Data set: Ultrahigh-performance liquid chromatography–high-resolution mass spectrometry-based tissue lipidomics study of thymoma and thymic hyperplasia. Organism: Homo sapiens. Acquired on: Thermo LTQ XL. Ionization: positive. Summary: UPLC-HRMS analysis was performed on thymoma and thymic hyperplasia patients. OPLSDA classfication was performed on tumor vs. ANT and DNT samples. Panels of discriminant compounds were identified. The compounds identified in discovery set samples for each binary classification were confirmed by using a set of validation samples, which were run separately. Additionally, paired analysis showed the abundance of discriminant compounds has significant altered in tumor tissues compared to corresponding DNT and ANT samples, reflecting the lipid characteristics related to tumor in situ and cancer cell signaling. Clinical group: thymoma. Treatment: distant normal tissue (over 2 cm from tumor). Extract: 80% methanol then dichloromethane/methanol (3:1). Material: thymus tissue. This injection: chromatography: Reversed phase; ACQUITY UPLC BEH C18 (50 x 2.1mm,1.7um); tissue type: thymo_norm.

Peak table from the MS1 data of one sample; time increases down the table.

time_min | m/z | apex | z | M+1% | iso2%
6.48 | 151.061 | 6.6e3 | - | - | -
6.48 | 531.349 | 4.9e3 | - | - | -
6.48 | 518.454 | 3.6e3 | - | - | -
6.50 | 117.138 | 6.2e4 | - | - | -
6.50 | 195.122 | 1.8e4 | - | - | -
6.50 | 437.343 | 1.7e4 | - | - | -
6.57 | 510.486 | 1.1e4 | 1 | 27 | -
6.59 | 580.491 | 5.8e3 | 1 | 41 | -
6.63 | 773.535 | 3.1e4 | 1 | 40 | 10
6.63 | 704.598 | 1.1e4 | - | - | -
6.63 | 175.896 | 6.8e3 | - | - | -
6.63 | 704.617 | 5.5e3 | - | - | -
6.63 | 715.549 | 4.6e3 | 2 | 89 | -
6.63 | 794.529 | 3.2e3 | - | - | -
6.64 | 725.554 | 2.4e4 | 1 | 43 | 11
6.64 | 766.571 | 6.8e3 | 1 | 51 | -
6.64 | 841.521 | 4.5e3 | 1 | 62 | -
6.66 | 703.549 | 2.4e4 | 1 | 32 | 10
6.66 | 703.605 | 2.4e4 | 1 | 46 | 8
6.66 | 703.643 | 6.3e3 | - | - | -
6.66 | 703.483 | 6.2e3 | 1 | 49 | -
6.66 | 907.513 | 4.6e3 | - | - | -
6.66 | 786.524 | 4.0e3 | - | - | -
6.66 | 787.526 | 3.8e3 | - | - | -
6.68 | 612.590 | 1.9e4 | 1 | 34 | 23
6.68 | 703.518 | 1.1e4 | 1 | 45 | -
6.68 | 703.622 | 9.2e3 | 1 | 66 | -
6.68 | 196.740 | 6.2e3 | - | - | -
6.68 | 703.656 | 6.1e3 | 1 | 45 | -
6.68 | 703.671 | 5.9e3 | - | - | -
6.68 | 703.473 | 4.7e3 | 1 | 64 | -
6.68 | 704.625 | 4.3e3 | - | - | -
6.68 | 792.585 | 3.9e3 | 1 | 40 | -
6.68 | 682.361 | 3.6e3 | - | - | -
6.70 | 429.404 | 6.5e4 | - | - | -
6.70 | 703.630 | 1.4e4 | 1 | 45 | -
6.70 | 862.620 | 5.9e3 | 1 | 43 | -
6.73 | 764.520 | 2.9e4 | 1 | 48 | 11
6.73 | 581.559 | 9.7e3 | 1 | 36 | -
6.75 | 536.502 | 3.6e4 | 1 | 25 | -
6.75 | 246.242 | 3.3e3 | - | - | -
6.79 | 732.577 | 6.7e3 | - | - | -
6.80 | 196.742 | 6.8e3 | - | - | -
6.80 | 754.534 | 4.8e3 | - | - | -
6.80 | 768.587 | 4.3e3 | 1 | 40 | -
6.80 | 782.519 | 3.8e3 | - | - | -
6.84 | 554.548 | 2.9e4 | 1 | 29 | 6
6.84 | 592.564 | 8.6e3 | 1 | 55 | -
6.84 | 790.534 | 7.4e3 | 1 | 62 | -
6.86 | 735.559 | 9.3e3 | - | - | -
6.86 | 196.154 | 5.8e3 | - | - | -
6.86 | 804.548 | 5.8e3 | 1 | 54 | -
6.88 | 898.534 | 3.4e3 | 1 | 45 | -
6.89 | 658.622 | 4.9e3 | - | - | -
6.91 | 608.522 | 6.0e3 | - | - | -
6.93 | 522.595 | 9.9e3 | - | - | -
6.93 | 102.128 | 5.0e3 | - | - | -
6.96 | 116.143 | 4.7e4 | - | - | -
6.96 | 173.201 | 3.9e3 | - | - | -
7.00 | 656.522 | 7.8e3 | 1 | 45 | -
7.00 | 684.553 | 7.7e3 | 1 | 61 | -
7.02 | 196.742 | 5.7e3 | - | - | -
7.02 | 523.597 | 4.6e3 | - | - | -
7.04 | 158.117 | 6.0e3 | - | - | -
7.04 | 128.081 | 3.3e3 | - | - | -
7.05 | 634.538 | 1.1e4 | 1 | 35 | -
7.05 | 143.081 | 4.0e3 | - | - | -
7.09 | 167.012 | 1.2e4 | - | - | -
7.11 | 606.507 | 1.2e4 | - | - | -
7.11 | 758.226 | 3.6e3 | - | - | -
7.14 | 759.531 | 3.5e4 | 1 | 29 | -
7.14 | 759.666 | 1.1e4 | - | - | -
7.14 | 758.306 | 9.5e3 | 2 | 85 | -
7.14 | 760.619 | 6.5e3 | - | - | -
7.14 | 777.538 | 5.9e3 | 2 | 73 | -
7.14 | 198.634 | 5.7e3 | - | - | -
7.14 | 876.542 | 4.3e3 | - | - | -
7.14 | 842.519 | 3.9e3 | - | - | -
7.14 | 917.541 | 3.6e3 | - | - | -
7.14 | 191.085 | 3.2e3 | - | - | -
7.16 | 758.525 | 4.4e4 | 1 | 54 | 24
7.16 | 758.493 | 3.1e4 | - | - | -
7.16 | 758.472 | 2.6e4 | 1 | 53 | -
7.16 | 759.469 | 1.3e4 | - | - | -
7.16 | 758.369 | 1.3e4 | 3 | 114 | -
7.16 | 758.376 | 1.1e4 | 3 | 139 | -
7.16 | 758.352 | 9.9e3 | 3 | 199 | -
7.16 | 273.493 | 9.8e3 | - | - | -
7.16 | 758.281 | 8.2e3 | 1 | 63 | -
7.16 | 758.209 | 7.2e3 | 1 | 65 | -
7.16 | 758.140 | 6.5e3 | - | - | -
7.16 | 758.907 | 6.3e3 | 2 | 114 | -
7.16 | 758.242 | 6.3e3 | 1 | 63 | -
7.16 | 758.937 | 6.3e3 | 2 | 95 | -
7.16 | 757.571 | 5.7e3 | - | - | -
7.16 | 564.533 | 5.5e3 | - | - | -
7.16 | 759.153 | 5.3e3 | - | - | -
7.16 | 759.008 | 5.0e3 | 3 | 105 | -
7.16 | 758.922 | 4.9e3 | 2 | 146 | -
7.16 | 607.509 | 4.0e3 | - | - | -
